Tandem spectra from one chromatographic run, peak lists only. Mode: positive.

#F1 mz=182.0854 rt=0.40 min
(84.0512, 25) | (91.0609, 729) | (92.0619, 150) | (95.0559, 527) | (97.0147, 26) | (98.9901, 91) | (103.0610, 82) | (105.0510, 111) | (106.0523, 27) | (107.0554, 98) | (109.0694, 73) | (113.9704, 45) | (118.0665, 43) | (119.0547, 565) | (123.0502, 593) | (125.0036, 66) | (135.0972, 32) | (136.0810, 999) | (141.0648, 46) | (147.0493, 81) | (165.0594, 93) | (182.0855, 35).

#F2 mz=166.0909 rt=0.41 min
(79.0612, 58) | (84.9634, 16) | (91.0600, 24) | (93.0768, 49) | (95.0563, 56) | (103.0607, 397) | (104.0633, 29) | (105.0501, 28) | (107.0563, 31) | (120.0863, 999) | (121.0890, 105) | (123.0511, 20) | (131.0542, 27) | (166.0909, 20).

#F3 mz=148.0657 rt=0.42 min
(84.0514, 999) | (84.0878, 235) | (85.0362, 29) | (85.0551, 37) | (85.0881, 13) | (86.1020, 11) | (87.0315, 10) | (102.0620, 52) | (104.0582, 14) | (105.0512, 12) | (120.9865, 15) | (130.0547, 135) | (131.0536, 11) | (137.0459, 12) | (148.0678, 17).

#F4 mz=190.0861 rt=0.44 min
(84.0518, 999) | (84.0875, 42) | (84.9653, 36) | (85.0542, 122) | (86.1029, 113) | (99.0122, 45) | (102.9787, 35) | (113.0159, 41) | (118.0948, 47) | (121.0122, 35) | (130.0555, 548) | (132.1074, 81) | (136.9363, 77) | (150.0102, 41) | (158.0170, 81) | (158.9835, 38) | (162.9712, 38) | (167.0181, 39) | (176.0386, 39) | (176.1219, 38) | (176.9796, 46) | (180.0192, 35).

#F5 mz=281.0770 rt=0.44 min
(81.0770, 168) | (84.0082, 172) | (84.0507, 320) | (86.0701, 152) | (86.1049, 184) | (110.0398, 280) | (110.0775, 180) | (120.0872, 428) | (133.0365, 204) | (136.0829, 252) | (150.0609, 364) | (152.0375, 999) | (152.0605, 639) | (153.0454, 448) | (163.9749, 304) | (170.9279, 180) | (171.0473, 148) | (172.9575, 152) | (174.9855, 156) | (188.9281, 304) | (190.9745, 176) | (221.0210, 268).

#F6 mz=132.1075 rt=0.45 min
(84.0521, 29) | (84.9681, 13) | (85.0547, 72) | (86.0679, 13) | (86.1036, 999) | (87.0612, 58) | (87.0853, 16) | (87.1082, 37) | (90.0623, 216) | (103.0613, 19) | (114.0720, 23) | (132.1079, 33).

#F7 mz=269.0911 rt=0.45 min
(93.0505, 65) | (95.0667, 60) | (110.0394, 63) | (110.0740, 27) | (119.0408, 55) | (121.0450, 271) | (122.0478, 19) | (123.0617, 23) | (128.0516, 28) | (136.0672, 46) | (137.0171, 16) | (137.0509, 999) | (138.0547, 40) | (139.0554, 498) | (140.0515, 16) | (140.0719, 18) | (142.9526, 22) | (155.9828, 19) | (158.0194, 16) | (172.9573, 26) | (190.9649, 49) | (205.0184, 19).

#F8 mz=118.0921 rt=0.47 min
(83.0568, 33) | (87.1028, 39) | (91.0590, 62) | (93.0784, 40) | (95.0541, 27) | (97.0012, 65) | (102.0949, 13) | (103.0593, 294) | (104.0035, 48) | (105.0497, 22) | (118.0926, 999).

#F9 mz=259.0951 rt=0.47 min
(84.0514, 999) | (84.0875, 29) | (85.0376, 19) | (85.0546, 75) | (86.1034, 499) | (98.9906, 25) | (109.0491, 14) | (116.9911, 14) | (121.9971, 23) | (125.0042, 55) | (129.0203, 16) | (130.0562, 479) | (131.0519, 22) | (132.0820, 21) | (132.1073, 169) | (140.0093, 46) | (158.0144, 32) | (176.0286, 50) | (183.9928, 15) | (184.0766, 26) | (185.9258, 14) | (186.0732, 15).

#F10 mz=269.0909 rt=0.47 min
(84.0526, 46) | (86.1045, 49) | (93.0507, 98) | (94.0498, 40) | (95.0462, 14) | (95.0656, 53) | (110.0404, 64) | (119.0419, 45) | (121.0475, 185) | (122.0476, 20) | (136.0689, 19) | (136.9361, 22) | (137.0510, 999) | (138.0516, 51) | (139.0559, 362) | (139.9854, 27) | (140.0585, 24) | (142.9524, 25) | (158.0138, 15) | (172.9570, 21) | (173.9888, 54) | (190.9647, 16).

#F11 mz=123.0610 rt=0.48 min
(78.0417, 136) | (80.0572, 666) | (81.0603, 25) | (94.0792, 7) | (95.0557, 45) | (95.0749, 25) | (96.0502, 247) | (96.0846, 12) | (97.0526, 10) | (105.0544, 15) | (105.0773, 10) | (106.0349, 23) | (107.0406, 13) | (121.0450, 19) | (123.0607, 999).

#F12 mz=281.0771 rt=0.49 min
(84.0514, 333) | (85.0551, 105) | (86.0692, 316) | (86.1030, 216) | (90.9527, 105) | (97.9683, 159) | (104.0614, 162) | (109.0574, 105) | (110.0392, 145) | (118.9269, 148) | (120.0875, 182) | (127.0524, 165) | (130.0554, 222) | (135.0395, 134) | (136.9341, 122) | (152.0372, 999) | (152.0616, 774) | (153.0435, 666) | (154.0286, 188) | (164.0065, 140) | (180.1131, 122) | (203.9426, 114).

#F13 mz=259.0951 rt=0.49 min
(84.0517, 999) | (84.0875, 13) | (84.9677, 17) | (85.0537, 44) | (86.1038, 611) | (87.1060, 13) | (98.9894, 27) | (102.0693, 12) | (104.1139, 17) | (125.0047, 46) | (128.0329, 18) | (130.0550, 459) | (131.0566, 19) | (132.0860, 19) | (132.1052, 96) | (140.0071, 31) | (158.0165, 37) | (162.0394, 16) | (174.9886, 13) | (184.0729, 15) | (186.0034, 14) | (204.0233, 36).

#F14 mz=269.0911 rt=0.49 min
(82.0463, 14) | (84.0523, 39) | (84.9660, 16) | (93.0510, 60) | (94.0463, 21) | (95.0674, 25) | (97.0458, 14) | (99.9540, 22) | (110.0397, 92) | (119.0388, 41) | (121.0455, 190) | (132.0835, 15) | (136.0644, 34) | (137.0512, 999) | (138.0535, 74) | (139.0558, 339) | (140.0714, 16) | (153.0454, 18) | (154.9481, 20) | (172.9579, 30) | (173.9887, 27) | (174.9897, 14).

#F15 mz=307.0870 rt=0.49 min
(76.0290, 387) | (84.0513, 999) | (85.0463, 150) | (86.1032, 97) | (116.0246, 82) | (118.0718, 68) | (119.0547, 179) | (123.0529, 211) | (130.0549, 248) | (131.0521, 114) | (132.1060, 73) | (136.0781, 240) | (136.9377, 76) | (140.0059, 100) | (144.0186, 84) | (147.0499, 77) | (162.0249, 81) | (177.0365, 96) | (179.0503, 84) | (185.0432, 86) | (231.0473, 236) | (243.0463, 67).

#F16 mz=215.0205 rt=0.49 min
(84.0531, 732) | (84.0890, 96) | (84.9667, 999) | (102.9781, 145) | (117.0444, 96) | (130.0574, 257) | (136.9405, 116) | (140.0071, 649) | (142.0389, 164) | (149.0920, 103) | (149.9682, 109) | (150.0529, 206) | (158.0188, 161) | (160.0350, 122) | (168.0031, 112) | (175.0075, 103) | (176.0268, 206) | (182.9182, 103) | (190.9607, 100) | (195.9919, 170) | (204.0217, 112) | (204.9778, 116).

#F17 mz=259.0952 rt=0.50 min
(84.0516, 999) | (84.0877, 14) | (84.9624, 12) | (85.0345, 13) | (85.0543, 35) | (86.1034, 384) | (90.0613, 13) | (98.9904, 15) | (102.0611, 14) | (104.1137, 37) | (112.0565, 30) | (125.0055, 47) | (130.0555, 430) | (131.0566, 21) | (132.0819, 21) | (132.1074, 95) | (140.0069, 32) | (148.0162, 11) | (158.0150, 37) | (186.0138, 25) | (187.0082, 11) | (199.9947, 16).

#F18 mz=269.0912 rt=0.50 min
(84.0520, 32) | (84.9676, 22) | (86.1018, 15) | (93.0514, 68) | (94.0454, 31) | (97.0457, 15) | (110.0418, 79) | (110.0723, 11) | (119.0415, 62) | (120.0453, 18) | (121.0451, 143) | (122.0458, 17) | (136.0695, 30) | (137.0509, 999) | (138.0551, 59) | (139.0565, 261) | (140.0594, 25) | (158.0210, 14) | (172.9580, 13) | (173.9886, 23) | (190.9631, 21) | (204.0007, 14).

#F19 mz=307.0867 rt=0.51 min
(76.0297, 418) | (76.0453, 66) | (84.0514, 999) | (84.9653, 98) | (85.0463, 164) | (88.0468, 62) | (91.0616, 135) | (109.0786, 59) | (112.0466, 88) | (113.0386, 91) | (123.0497, 121) | (130.0556, 239) | (131.0540, 123) | (136.0780, 228) | (142.0392, 99) | (162.0249, 125) | (177.0371, 99) | (185.0446, 124) | (186.0477, 57) | (190.9666, 62) | (199.0726, 59) | (231.0474, 63).

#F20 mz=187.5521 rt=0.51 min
(84.0513, 999) | (84.9690, 50) | (91.0582, 46) | (100.0841, 57) | (118.0693, 66) | (120.0554, 55) | (127.0326, 54) | (130.0569, 216) | (132.0950, 63) | (139.0441, 50) | (140.0069, 78) | (140.1172, 47) | (142.0710, 75) | (143.0386, 46) | (144.0867, 73) | (158.0149, 165) | (160.0826, 60) | (161.0036, 54) | (163.0039, 49) | (166.9923, 50) | (174.0125, 47) | (178.0649, 52).

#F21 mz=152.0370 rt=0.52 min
(76.0814, 72) | (80.0543, 72) | (81.0134, 124) | (82.0472, 212) | (84.0526, 228) | (98.0670, 78) | (100.9958, 70) | (104.0019, 78) | (106.9972, 78) | (107.0423, 150) | (108.0554, 184) | (109.9593, 106) | (110.0015, 96) | (110.0401, 999) | (111.0674, 83) | (121.0247, 106) | (123.0227, 83) | (126.0332, 78) | (131.9770, 155) | (135.0340, 137) | (136.0183, 430) | (136.0446, 228).

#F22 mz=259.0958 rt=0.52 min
(84.0518, 999) | (84.0890, 15) | (85.0532, 24) | (86.1036, 598) | (90.0621, 10) | (104.1134, 22) | (112.0566, 16) | (121.9970, 15) | (124.9989, 11) | (128.9897, 11) | (129.1066, 12) | (130.0557, 418) | (131.0592, 22) | (132.0797, 14) | (132.1075, 176) | (137.0534, 18) | (140.0058, 19) | (158.0159, 27) | (186.0103, 15) | (190.9688, 13) | (204.0184, 11) | (211.9700, 11).

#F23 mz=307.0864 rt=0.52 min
(76.0289, 173) | (76.0459, 63) | (84.0522, 999) | (85.0486, 148) | (91.0611, 70) | (116.0261, 87) | (119.0565, 77) | (123.0506, 79) | (130.0555, 147) | (131.0084, 63) | (131.0484, 74) | (136.0814, 126) | (136.9360, 50) | (139.0358, 57) | (153.0700, 61) | (177.0367, 116) | (179.0533, 93) | (185.0414, 111) | (190.9676, 61) | (231.0427, 88) | (235.0262, 61) | (263.9040, 46).

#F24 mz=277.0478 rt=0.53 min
(84.0514, 999) | (84.0860, 127) | (84.9664, 229) | (86.1037, 184) | (91.0607, 131) | (93.0469, 100) | (102.0597, 127) | (103.0669, 91) | (121.0452, 115) | (130.0544, 294) | (131.0559, 124) | (137.0466, 88) | (139.0540, 131) | (140.0075, 323) | (148.0048, 141) | (148.0843, 112) | (158.0172, 354) | (168.0024, 105) | (172.9584, 84) | (176.0261, 146) | (186.9710, 98) | (201.9894, 98).

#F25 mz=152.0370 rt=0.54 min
(82.0488, 125) | (83.0588, 56) | (84.0523, 181) | (87.0023, 72) | (88.9959, 54) | (95.0235, 63) | (100.0309, 126) | (105.0088, 94) | (108.9629, 98) | (109.0885, 72) | (110.0409, 999) | (110.0624, 74) | (113.9689, 78) | (118.0395, 154) | (122.0112, 54) | (128.0499, 81) | (128.9898, 108) | (134.9470, 107) | (135.0349, 119) | (136.0208, 134) | (147.0119, 69) | (152.0381, 70).

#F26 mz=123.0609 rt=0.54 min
(78.0249, 25) | (78.0412, 108) | (80.0196, 22) | (80.0568, 805) | (81.0569, 21) | (93.0483, 10) | (94.0463, 13) | (95.0560, 58) | (96.0518, 154) | (105.0335, 25) | (105.0512, 58) | (105.0705, 15) | (106.0374, 18) | (123.0614, 999).

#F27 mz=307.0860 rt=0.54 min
(76.0285, 203) | (80.0562, 58) | (84.0513, 999) | (85.0467, 177) | (88.0478, 47) | (91.0591, 56) | (95.0548, 47) | (113.0424, 59) | (116.0212, 142) | (130.0560, 159) | (131.0517, 80) | (136.0818, 65) | (139.0391, 62) | (142.0384, 72) | (149.0168, 62) | (159.0291, 50) | (177.0374, 62) | (179.0508, 50) | (185.0443, 145) | (231.0475, 156) | (235.0289, 64) | (257.0828, 56).

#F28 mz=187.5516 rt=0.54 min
(84.0514, 999) | (85.0355, 93) | (90.9497, 115) | (92.0658, 82) | (93.0186, 85) | (98.0510, 90) | (112.0330, 96) | (115.9816, 76) | (117.0022, 161) | (117.0789, 112) | (118.0682, 164) | (121.9995, 90) | (130.0556, 265) | (130.0913, 90) | (140.0086, 79) | (144.0391, 90) | (144.0834, 161) | (146.0666, 131) | (168.0615, 93) | (174.9890, 104) | (176.0248, 112) | (176.9734, 79).

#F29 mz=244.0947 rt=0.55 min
(77.0711, 138) | (84.0528, 192) | (86.1050, 150) | (88.0457, 125) | (96.0533, 138) | (98.9843, 163) | (112.0574, 945) | (113.0404, 481) | (116.0776, 999) | (118.9265, 138) | (130.0718, 130) | (136.0894, 167) | (140.0073, 222) | (141.0181, 255) | (158.0164, 355) | (167.9959, 146) | (172.9544, 146) | (176.0305, 330) | (179.0598, 146) | (190.9674, 163) | (198.9460, 138) | (230.1188, 138).

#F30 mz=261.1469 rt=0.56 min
(84.0508, 161) | (84.9681, 20) | (85.0338, 37) | (85.0531, 15) | (86.1034, 999) | (88.0415, 13) | (90.0619, 13) | (120.0874, 20) | (130.0570, 51) | (131.0613, 20) | (132.0828, 26) | (132.1082, 157) | (133.1123, 16) | (136.9348, 21) | (140.0057, 38) | (158.0154, 50) | (168.0043, 14) | (176.0334, 14) | (181.9804, 25) | (189.0444, 15) | (191.9507, 18) | (204.0234, 16).

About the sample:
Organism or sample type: Mus musculus
Acquired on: impact
Time: 8 weeks post-infection
Treatment: uninfected control
Material: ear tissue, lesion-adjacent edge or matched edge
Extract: aqueous (50% methanol)
Data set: Leishmania major ear infection Apr 2017
